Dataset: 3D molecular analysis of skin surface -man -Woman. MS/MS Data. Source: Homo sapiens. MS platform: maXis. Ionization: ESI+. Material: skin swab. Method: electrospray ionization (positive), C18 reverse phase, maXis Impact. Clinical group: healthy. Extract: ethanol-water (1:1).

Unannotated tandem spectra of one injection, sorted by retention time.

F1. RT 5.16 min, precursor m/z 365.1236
(363.254, 633); (363.203, 517); (357.235, 317); (355.991, 633); (348.212, 783); (343.031, 816); (333.223, 550); (322.166, 850); (307.162, 783); (302.270, 1000); (271.116, 683); (252.156, 816); (228.095, 417); (217.217, 750); (211.100, 650); (175.146, 283); (167.112, 700); (162.059, 100); (93.882, 200)

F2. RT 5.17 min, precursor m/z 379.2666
(377.436, 162); (377.221, 1000); (377.157, 291); (377.080, 128); (363.033, 256); (333.209, 393); (328.199, 222); (322.788, 282); (322.266, 291); (308.091, 376); (307.124, 308); (296.913, 239); (285.008, 359); (284.131, 299); (280.190, 205); (279.121, 316); (253.093, 231); (239.042, 308); (235.131, 222); (227.062, 171); (221.091, 427); (206.876, 316); (182.011, 393); (173.030, 197); (172.127, 470); (123.078, 282); (101.125, 171); (79.992, 470)

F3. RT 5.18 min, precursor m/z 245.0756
(230.026, 655); (228.023, 473); (221.062, 582); (216.150, 655); (210.164, 928); (205.127, 564); (202.996, 655); (200.939, 1000); (197.862, 618); (193.162, 818); (160.845, 636); (144.078, 727); (143.992, 327); (135.054, 709); (128.063, 746)

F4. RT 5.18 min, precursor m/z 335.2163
(335.220, 1000); (333.234, 64); (333.195, 137); (331.659, 60); (319.211, 142); (316.281, 163); (306.193, 180); (300.001, 26); (295.177, 73); (293.180, 227); (291.237, 47); (274.921, 90); (253.068, 129); (237.125, 86); (225.963, 155); (197.079, 189); (159.110, 202); (130.044, 223); (121.095, 172); (99.946, 133)

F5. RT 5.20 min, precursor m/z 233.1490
(231.168, 468); (222.022, 702); (216.121, 1000); (212.198, 553); (78.883, 638)

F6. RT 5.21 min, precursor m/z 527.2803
(527.281, 1000); (524.298, 241); (524.239, 218); (512.318, 259); (511.332, 282); (509.255, 241); (508.236, 294); (481.150, 212); (479.205, 229); (477.294, 329); (434.673, 294); (421.246, 253); (400.157, 300); (367.308, 235); (337.093, 212); (317.255, 235); (316.281, 276); (300.053, 353); (283.119, 253); (281.120, 241); (231.093, 247); (211.164, 276); (209.095, 276); (203.155, 235); (159.120, 206); (130.130, 224); (111.026, 253); (107.085, 288)

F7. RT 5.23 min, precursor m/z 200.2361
(200.237, 1000); (189.966, 132); (180.099, 42); (169.068, 128); (165.132, 156); (159.875, 83); (156.107, 111); (156.010, 76); (106.896, 94)

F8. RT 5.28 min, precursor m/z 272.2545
(272.256, 450); (270.277, 195); (257.057, 130); (256.253, 180); (255.253, 375); (254.281, 195); (254.244, 1000); (251.152, 265); (235.204, 165); (224.246, 185); (215.054, 170); (171.100, 220); (160.071, 220); (160.023, 30); (158.959, 210); (106.974, 85); (105.898, 215)

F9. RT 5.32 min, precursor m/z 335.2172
(335.215, 1000); (333.197, 170); (333.164, 139); (333.117, 161); (323.109, 113); (321.219, 204); (302.678, 235); (269.126, 139); (262.181, 148); (261.112, 191); (260.983, 135); (250.761, 196); (233.115, 170); (226.073, 222); (208.060, 43); (187.074, 130); (151.094, 270); (151.067, 191); (143.818, 196); (136.123, 174); (107.089, 139); (75.094, 130)

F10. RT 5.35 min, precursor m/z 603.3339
(603.332, 1000); (601.352, 240); (571.180, 211); (563.221, 263); (487.241, 234); (414.249, 229); (414.188, 297); (399.237, 223); (395.187, 234); (393.116, 234); (377.335, 349); (365.125, 269); (363.260, 251); (351.133, 234); (329.791, 211); (323.124, 257); (319.183, 257); (317.219, 269); (310.267, 200); (291.074, 274); (256.116, 211); (220.136, 251); (215.113, 251); (210.092, 280); (209.049, 292); (204.143, 217); (168.070, 206); (163.028, 320)

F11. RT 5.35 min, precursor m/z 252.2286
(252.230, 1000); (250.194, 248); (221.005, 261); (219.169, 230); (211.977, 273); (189.166, 149); (149.012, 280); (140.996, 267); (131.087, 255); (123.120, 329); (99.082, 155)

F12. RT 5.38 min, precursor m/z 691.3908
(691.393, 1000); (689.329, 281); (688.402, 446); (672.433, 281); (671.397, 264); (653.345, 264); (631.247, 322); (602.738, 380); (584.110, 322); (560.306, 355); (541.231, 298); (522.158, 306); (503.141, 529); (469.279, 364); (414.212, 405); (403.223, 331); (395.242, 273); (365.137, 314); (334.168, 314); (282.142, 339); (237.140, 306); (218.083, 339); (195.036, 264); (177.093, 397); (159.115, 355); (144.095, 339); (119.088, 405); (117.062, 355)

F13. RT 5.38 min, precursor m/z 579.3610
(579.354, 623); (577.331, 1000); (577.261, 312); (576.323, 353); (563.326, 312); (561.346, 344); (560.325, 353); (560.261, 402); (558.329, 328); (550.269, 344); (543.353, 312); (534.206, 394); (513.218, 369); (505.036, 328); (447.261, 312); (437.211, 377); (432.770, 303); (394.665, 320); (372.222, 394); (361.699, 336); (337.093, 353); (311.278, 303); (310.176, 418); (292.090, 443); (275.099, 328); (237.107, 320); (177.087, 328); (177.064, 426)

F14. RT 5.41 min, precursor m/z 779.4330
(779.439, 1000); (777.464, 134); (766.966, 95); (736.010, 92); (688.586, 172); (672.170, 98); (664.191, 92); (658.264, 128); (636.328, 98); (635.340, 107); (634.978, 113); (599.693, 122); (581.329, 107); (547.342, 128); (494.288, 110); (484.311, 89); (479.152, 92); (437.190, 258); (433.238, 95); (431.285, 110); (427.128, 92); (387.247, 134); (339.109, 140); (291.156, 113); (217.138, 110); (205.125, 122); (179.981, 154); (163.043, 148)

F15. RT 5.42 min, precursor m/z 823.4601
(823.456, 1000); (819.769, 145); (787.418, 162); (779.658, 201); (727.278, 201); (724.050, 171); (715.858, 231); (691.383, 162); (661.398, 158); (658.080, 184); (549.201, 171); (547.337, 162); (511.246, 154); (486.794, 222); (464.227, 150); (429.052, 150); (422.231, 171); (415.230, 175); (413.779, 162); (380.252, 205); (378.461, 214); (373.160, 197); (369.103, 192); (305.100, 162); (299.839, 179); (294.142, 162); (290.168, 226); (230.110, 154)

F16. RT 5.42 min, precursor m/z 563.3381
(563.343, 1000); (561.346, 242); (561.047, 205); (547.677, 261); (547.309, 167); (543.325, 216); (541.810, 178); (541.778, 189); (519.301, 155); (519.247, 155); (471.342, 182); (457.225, 193); (450.314, 186); (425.230, 151); (401.244, 174); (392.241, 151); (391.205, 155); (371.255, 159); (361.219, 170); (279.184, 151); (274.139, 155); (261.193, 201); (256.167, 174); (249.113, 178); (227.122, 178); (171.108, 155); (155.111, 182); (125.094, 155)

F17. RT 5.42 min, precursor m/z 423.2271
(423.230, 1000); (421.238, 180); (420.711, 371); (419.919, 163); (392.233, 171); (382.238, 167); (380.151, 171); (365.194, 159); (361.192, 159); (337.184, 184); (335.144, 147); (332.998, 155); (331.210, 151); (329.152, 155); (327.137, 180); (322.173, 196); (311.197, 184); (306.998, 167); (295.078, 163); (273.158, 151); (265.148, 163); (260.088, 196); (252.881, 159); (229.124, 147); (221.136, 167); (187.037, 159); (167.107, 233); (161.064, 253)

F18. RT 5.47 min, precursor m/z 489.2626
(489.266, 1000); (487.297, 553); (487.270, 218); (486.807, 306); (479.749, 182); (478.773, 235); (473.921, 206); (459.884, 241); (445.201, 218); (445.104, 253); (428.651, 212); (421.266, 182); (417.223, 224); (399.281, 218); (365.133, 253); (364.912, 182); (364.050, 259); (363.237, 235); (333.183, 235); (321.166, 235); (290.141, 224); (266.703, 412); (261.112, 371); (254.945, 194); (229.106, 235); (171.139, 247); (109.026, 212); (87.059, 294)

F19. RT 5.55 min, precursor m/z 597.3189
(597.324, 1000); (595.344, 249); (594.300, 94); (581.405, 120); (578.314, 113); (567.320, 94); (530.404, 139); (472.960, 96); (418.114, 129); (404.183, 96); (395.199, 117); (357.197, 117); (354.187, 96); (332.754, 96); (313.177, 87); (280.153, 101); (243.000, 101); (213.051, 113); (210.999, 89); (209.147, 96); (207.020, 101); (199.143, 89); (195.144, 120); (168.925, 92); (149.097, 101); (125.107, 122); (110.076, 129); (107.091, 96)

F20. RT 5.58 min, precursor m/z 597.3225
(595.334, 1000); (581.372, 231); (577.357, 462); (577.047, 711); (556.042, 635); (554.166, 865); (551.321, 288); (545.397, 577); (457.757, 346); (435.237, 692); (405.104, 596); (400.284, 962); (399.257, 673); (363.067, 538); (323.185, 192); (285.085, 250); (277.192, 616); (275.053, 519); (271.139, 808); (265.200, 577); (257.140, 808); (247.150, 635); (237.186, 596); (227.125, 481); (152.085, 115); (152.013, 865); (124.994, 635); (96.049, 884)

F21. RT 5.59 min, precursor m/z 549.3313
(547.361, 1000); (547.326, 268); (547.286, 211); (547.221, 226); (546.355, 347); (542.774, 205); (533.273, 221); (532.722, 253); (532.331, 237); (531.257, 300); (529.354, 253); (498.252, 258); (487.290, 221); (485.276, 216); (455.286, 226); (447.282, 211); (435.274, 279); (433.213, 205); (413.245, 221); (390.306, 200); (381.192, 221); (361.953, 253); (245.136, 437); (223.099, 232); (211.071, 200); (171.079, 263); (166.097, 237); (150.059, 211)

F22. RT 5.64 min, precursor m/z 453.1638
(453.165, 1000); (451.265, 313); (451.236, 252); (450.148, 122); (446.865, 313); (433.287, 261); (433.237, 191); (422.193, 139); (414.264, 174); (413.252, 261); (406.395, 52); (399.065, 261); (393.289, 426); (386.690, 452); (355.153, 330); (340.183, 348); (327.211, 391); (323.231, 304); (321.169, 278); (291.193, 548); (288.026, 330); (245.076, 365); (203.972, 356); (195.111, 287); (184.057, 104); (139.074, 313)

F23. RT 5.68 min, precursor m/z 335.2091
(333.181, 396); (305.803, 313); (300.352, 958); (295.129, 666); (293.112, 1000); (279.903, 771); (270.929, 687); (222.185, 666); (219.761, 521); (179.101, 854); (172.125, 313); (158.922, 500); (111.082, 437)

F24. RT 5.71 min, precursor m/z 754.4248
(754.429, 1000); (752.428, 428); (751.975, 520); (751.937, 543); (751.309, 254); (744.902, 254); (737.387, 306); (710.381, 260); (688.904, 330); (655.529, 231); (622.337, 318); (602.865, 277); (531.358, 277); (459.197, 260); (453.152, 231); (441.195, 306); (437.194, 653); (427.210, 231); (426.931, 364); (425.208, 260); (415.221, 289); (413.249, 457); (412.226, 249); (306.127, 220); (261.106, 220); (227.134, 214); (219.116, 231); (199.174, 231)

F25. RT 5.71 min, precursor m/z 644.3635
(644.370, 1000); (641.881, 310); (641.842, 387); (635.374, 401); (627.821, 275); (625.629, 366); (625.041, 310); (615.257, 303); (467.241, 380); (437.178, 289); (417.260, 282); (417.211, 268); (398.930, 303); (394.878, 282); (365.247, 275); (333.216, 373); (321.120, 289); (295.036, 282); (280.106, 324); (272.090, 289); (243.117, 408); (235.158, 394); (232.972, 338); (213.120, 275); (207.085, 380); (203.109, 310); (199.170, 338); (101.889, 373)

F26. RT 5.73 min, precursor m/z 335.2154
(335.219, 1000); (333.214, 252); (333.164, 267); (330.684, 156); (295.146, 74); (279.107, 237); (253.295, 296); (253.140, 289); (234.823, 170); (224.132, 111); (145.097, 237); (127.006, 281); (121.968, 230)

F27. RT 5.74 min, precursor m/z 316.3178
(316.321, 1000); (314.319, 61); (314.157, 67); (309.146, 95); (300.925, 61); (285.074, 59); (284.117, 79); (281.249, 73); (279.779, 45); (240.968, 114); (225.164, 91); (214.911, 79); (205.136, 79); (187.963, 73); (181.083, 83); (158.025, 85); (150.061, 61); (149.830, 57); (149.058, 71); (143.105, 83); (112.123, 75); (105.033, 45); (97.950, 63); (80.963, 61); (79.088, 67)

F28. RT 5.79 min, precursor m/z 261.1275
(259.058, 618); (257.260, 618); (222.187, 654); (220.024, 582); (216.135, 836); (205.082, 1000); (138.985, 545)

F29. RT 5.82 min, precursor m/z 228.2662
(228.269, 1000); (209.161, 119); (208.120, 146); (186.952, 103); (158.952, 130); (155.106, 119); (127.110, 125); (113.084, 119)

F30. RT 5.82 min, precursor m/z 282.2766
(282.279, 1000); (280.289, 103); (280.186, 40); (265.248, 129); (264.261, 159); (244.167, 76); (201.190, 142); (168.026, 96); (159.123, 162); (143.069, 113); (137.096, 136); (123.952, 159); (123.030, 149); (120.902, 20); (109.105, 179); (105.068, 132)

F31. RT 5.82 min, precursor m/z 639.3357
(639.328, 1000); (637.379, 456); (636.388, 377); (636.352, 412); (624.414, 316); (567.224, 395); (548.991, 307); (532.946, 447); (529.112, 368); (511.308, 368); (511.259, 272); (479.278, 342); (367.220, 368); (349.207, 272); (346.690, 333); (343.130, 307); (338.117, 395); (337.097, 728); (322.144, 324); (309.111, 404); (243.061, 351); (209.124, 456); (199.160, 404); (183.116, 351); (163.074, 272); (149.136, 272); (148.988, 281); (136.128, 395)

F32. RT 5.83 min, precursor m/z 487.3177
(485.297, 769); (485.086, 1000); (476.672, 523); (467.336, 676); (446.280, 461); (443.220, 600); (409.321, 477); (395.111, 830); (393.171, 446); (353.135, 477); (343.986, 507); (337.089, 692); (336.271, 554); (329.253, 600); (289.206, 446); (279.227, 554); (275.207, 707); (249.106, 523); (242.004, 569); (234.119, 554); (205.088, 538); (201.171, 676); (178.997, 769); (173.079, 461); (160.086, 707); (139.112, 461); (107.087, 492); (81.072, 369)

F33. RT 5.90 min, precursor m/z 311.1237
(311.124, 1000); (296.285, 90); (295.221, 106); (294.220, 146); (293.200, 103); (286.107, 93); (248.293, 106); (225.113, 126); (213.199, 40); (211.129, 140); (179.109, 120); (175.069, 43); (167.039, 120); (159.118, 93); (153.122, 123); (149.051, 136); (143.870, 53); (142.936, 279); (125.094, 110); (123.085, 179); (121.099, 173); (105.035, 110)

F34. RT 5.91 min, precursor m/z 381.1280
(381.128, 1000); (379.251, 70); (361.275, 112); (361.138, 73); (349.129, 31); (347.227, 55); (341.238, 93); (341.124, 79); (339.728, 26); (339.288, 29); (333.183, 97); (313.201, 112); (313.127, 53); (311.144, 84); (268.767, 117); (261.180, 97); (240.067, 70); (223.132, 108); (215.150, 40); (172.875, 84); (156.116, 106); (144.092, 75); (137.091, 93); (127.112, 110); (122.021, 77); (115.010, 84); (96.088, 88)

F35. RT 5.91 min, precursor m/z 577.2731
(575.331, 361); (575.259, 199); (574.352, 215); (505.308, 204); (434.224, 319); (411.187, 309); (383.242, 278); (380.127, 220); (365.149, 246); (338.107, 403); (337.104, 586); (336.190, 251); (329.155, 188); (313.117, 199); (312.131, 188); (311.128, 1000); (311.070, 188); (263.124, 251); (262.126, 215); (233.078, 215); (228.266, 199); (209.063, 262); (198.100, 241); (183.099, 188); (153.092, 267); (149.168, 173); (142.936, 183); (107.083, 173)

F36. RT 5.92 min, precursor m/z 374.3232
(374.324, 344); (371.277, 213); (362.179, 55); (356.964, 246); (337.220, 202); (321.251, 208); (295.183, 120); (286.137, 208); (281.089, 273); (265.170, 137); (258.082, 142); (256.242, 328); (255.226, 1000); (170.089, 202); (161.957, 229); (157.105, 71); (149.060, 191); (135.052, 240); (125.022, 197); (105.039, 251)

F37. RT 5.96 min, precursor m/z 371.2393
(369.254, 430); (369.171, 407); (368.853, 547); (360.159, 302); (321.241, 523); (316.153, 628); (312.124, 337); (311.119, 314); (270.961, 302); (255.221, 477); (245.793, 186); (227.122, 1000); (209.115, 442); (201.086, 372); (189.116, 419); (173.808, 372); (172.106, 140); (119.084, 512)

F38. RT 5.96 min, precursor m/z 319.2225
(317.326, 817); (316.315, 683); (315.930, 534); (306.921, 1000); (306.813, 183); (302.162, 567); (301.225, 834); (295.193, 834); (265.190, 433); (211.134, 733); (205.136, 584); (185.025, 600); (179.178, 750); (177.084, 534); (161.904, 100); (154.131, 617); (105.137, 683)

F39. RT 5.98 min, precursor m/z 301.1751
(301.174, 1000); (285.292, 232); (284.288, 202); (283.738, 202); (273.279, 116); (266.287, 142); (265.235, 150); (263.084, 133); (260.206, 107); (258.251, 189); (254.289, 215); (242.742, 150); (239.235, 155); (215.139, 94); (200.006, 112); (191.040, 176); (179.975, 232); (117.055, 172); (114.984, 116)

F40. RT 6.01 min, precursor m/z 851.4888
(851.498, 1000); (831.411, 321); (818.423, 235); (808.056, 315); (804.775, 364); (803.412, 216); (771.680, 296); (759.471, 278); (751.565, 204); (739.214, 247); (735.868, 241); (653.293, 265); (593.009, 265); (579.305, 315); (543.984, 204); (477.215, 247); (467.220, 278); (441.224, 259); (431.226, 247); (347.907, 216); (293.135, 247); (283.169, 198); (267.952, 296); (255.126, 204); (245.142, 265); (189.094, 253); (176.915, 216); (102.044, 278)

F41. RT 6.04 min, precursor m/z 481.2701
(479.295, 1000); (479.261, 559); (478.216, 794); (470.284, 544); (465.321, 412); (461.285, 647); (447.185, 441); (443.338, 544); (437.757, 456); (434.727, 647); (420.291, 412); (417.260, 471); (411.108, 603); (372.276, 632); (369.103, 441); (368.652, 427); (328.189, 632); (321.209, 559); (291.186, 588); (260.251, 427); (256.139, 618); (251.190, 632); (240.132, 588); (227.200, 662); (215.139, 441); (209.124, 750); (199.169, 588); (121.106, 853)

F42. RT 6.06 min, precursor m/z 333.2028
(333.204, 1000); (331.190, 351); (329.694, 333); (315.849, 369); (315.187, 423); (299.236, 369); (293.173, 342); (291.193, 297); (273.145, 387); (250.160, 72); (236.914, 306); (231.117, 406); (223.168, 153); (216.256, 324); (195.150, 450); (149.063, 414); (135.057, 324); (77.886, 54)

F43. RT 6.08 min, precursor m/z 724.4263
(724.429, 1000); (722.453, 398); (722.414, 120); (722.287, 109); (721.414, 115); (720.400, 117); (714.568, 169); (702.404, 120); (700.380, 128); (688.830, 107); (680.419, 146); (658.390, 167); (650.665, 122); (646.140, 109); (595.322, 156); (576.261, 148); (559.213, 120); (555.346, 109); (470.244, 130); (449.460, 117); (401.258, 143); (348.073, 107); (342.172, 107); (337.140, 135); (271.161, 138); (227.136, 102); (193.084, 115); (158.967, 102)

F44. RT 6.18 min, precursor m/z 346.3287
(346.332, 1000); (329.325, 219); (328.938, 94); (328.320, 336); (328.152, 94); (327.211, 266); (310.312, 273); (307.256, 312); (303.180, 414); (289.175, 406); (289.128, 148); (279.094, 375); (272.815, 188); (258.882, 289); (214.194, 367); (211.146, 203); (178.098, 289); (176.939, 219); (163.140, 219); (160.121, 78); (149.010, 422)

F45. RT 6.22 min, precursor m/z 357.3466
(357.344, 539); (355.807, 87); (355.364, 67); (321.741, 154); (319.211, 190); (315.181, 210); (297.301, 62); (296.295, 1000); (290.881, 128); (260.277, 144); (218.218, 195); (185.074, 220); (184.068, 195); (159.063, 159); (150.987, 169); (141.096, 185); (114.995, 205)

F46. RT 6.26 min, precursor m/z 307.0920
(307.090, 1000); (305.204, 167); (305.170, 213); (303.857, 125); (269.276, 71); (263.197, 137); (261.073, 104); (255.218, 112); (247.131, 167); (243.123, 213); (230.055, 104); (221.121, 200); (181.932, 92); (179.103, 142); (164.092, 192); (164.072, 179); (163.077, 492); (159.917, 108); (146.959, 179); (137.098, 254)

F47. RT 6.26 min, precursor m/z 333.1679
(331.176, 417); (289.158, 333); (282.081, 324); (259.224, 231); (256.071, 250); (254.253, 83); (254.225, 454); (253.213, 1000); (252.071, 296); (205.219, 269); (198.130, 213); (150.059, 296); (149.056, 343); (122.106, 306); (107.108, 56)

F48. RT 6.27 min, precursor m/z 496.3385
(496.344, 1000); (478.280, 208); (463.801, 116); (441.278, 185); (425.217, 116); (416.695, 318); (413.107, 179); (407.238, 162); (392.157, 202); (392.130, 145); (382.249, 202); (378.151, 220); (352.245, 231); (339.248, 150); (338.178, 202); (335.227, 185); (324.133, 237); (313.948, 35); (303.264, 202); (292.137, 168); (184.089, 283); (184.070, 208); (159.112, 75); (116.019, 295); (78.899, 225)

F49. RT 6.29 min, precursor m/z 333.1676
(331.409, 72); (331.210, 238); (331.148, 210); (299.229, 193); (293.214, 243); (259.001, 204); (254.222, 536); (253.214, 1000); (252.859, 166); (213.240, 238); (178.109, 127); (165.129, 260); (148.127, 227); (136.940, 221); (119.084, 227); (112.081, 144); (105.031, 171); (94.948, 243)

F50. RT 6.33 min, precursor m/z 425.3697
(423.292, 150); (423.255, 124); (399.234, 176); (396.146, 146); (383.083, 155); (382.184, 193); (371.179, 99); (368.713, 189); (365.267, 176); (357.149, 99); (355.248, 124); (350.832, 167); (345.010, 167); (325.336, 77); (323.312, 373); (322.310, 1000); (315.206, 142); (311.215, 210); (310.205, 193); (308.283, 172); (288.917, 163); (283.186, 266); (250.182, 103); (246.759, 107); (227.068, 202); (214.973, 103); (207.117, 146); (118.020, 146)

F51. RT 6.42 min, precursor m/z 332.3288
(332.331, 1000); (330.308, 81); (307.699, 77); (301.983, 156); (293.217, 99); (279.011, 67); (247.131, 91); (240.200, 128); (228.085, 121); (219.057, 86); (217.184, 111); (212.234, 111); (209.184, 74); (156.057, 116); (150.970, 99); (137.049, 79); (131.085, 121); (119.087, 368); (117.079, 64); (115.057, 116); (109.069, 101); (102.969, 54); (91.056, 116); (87.898, 104)
